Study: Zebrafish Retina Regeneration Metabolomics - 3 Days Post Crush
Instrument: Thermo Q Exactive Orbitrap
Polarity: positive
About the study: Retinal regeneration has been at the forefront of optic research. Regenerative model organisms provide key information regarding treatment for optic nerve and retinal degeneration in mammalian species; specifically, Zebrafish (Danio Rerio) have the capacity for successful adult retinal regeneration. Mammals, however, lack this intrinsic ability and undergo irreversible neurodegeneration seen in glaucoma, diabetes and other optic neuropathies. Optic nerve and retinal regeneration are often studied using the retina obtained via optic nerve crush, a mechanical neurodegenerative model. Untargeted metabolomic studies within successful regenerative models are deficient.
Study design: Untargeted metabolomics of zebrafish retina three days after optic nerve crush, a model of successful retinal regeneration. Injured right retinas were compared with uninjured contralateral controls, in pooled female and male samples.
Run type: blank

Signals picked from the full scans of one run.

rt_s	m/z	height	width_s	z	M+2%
8	357.147	2.9e4	6	-	-
9	75.056	3.3e4	39	-	-
11	165.925	3.2e4	8	-	-
11	476.306	2.5e4	9	-	-
12	106.065	3.6e4	19	-	-
12	129.110	2.9e4	28	-	-
13	175.096	2.3e4	13	-	-
14	393.290	2.7e4	6	-	-
15	174.083	3.0e4	8	-	-
17	108.074	4.0e4	12	-	-
18	126.091	2.8e4	15	-	-
19	430.389	2.8e4	8	-	-
21	143.070	3.1e4	17	-	-
21	170.154	3.0e4	19	-	-
21	152.071	2.9e4	15	-	-
22	125.032	3.5e4	12	-	-
22	174.084	3.4e4	10	-	-
24	205.159	3.0e4	7	-	-
25	210.110	2.7e4	13	-	-
25	113.964	2.6e4	6	-	-
26	117.111	3.4e4	19	-	-
26	293.196	2.5e4	8	-	-
27	165.925	2.8e4	15	-	-
30	137.060	3.3e4	25	-	-
30	274.274	2.9e4	7	-	-
30	308.279	2.8e4	8	-	-
30	81.018	2.7e4	14	-	-
31	126.111	2.9e4	16	-	-
32	204.138	3.4e4	7	-	-
32	143.959	2.6e4	5	-	-
32	332.279	2.6e4	6	-	-
32	282.279	2.6e4	6	-	-
32	334.303	2.5e4	12	-	-
33	215.126	2.6e4	9	-	-
34	97.040	2.9e4	29	-	-
35	236.998	2.6e4	6	-	-
36	201.112	2.9e4	12	-	-
39	298.082	5.2e4	6	-	-
39	175.096	3.4e4	6	-	-
39	236.172	3.3e4	36	-	-
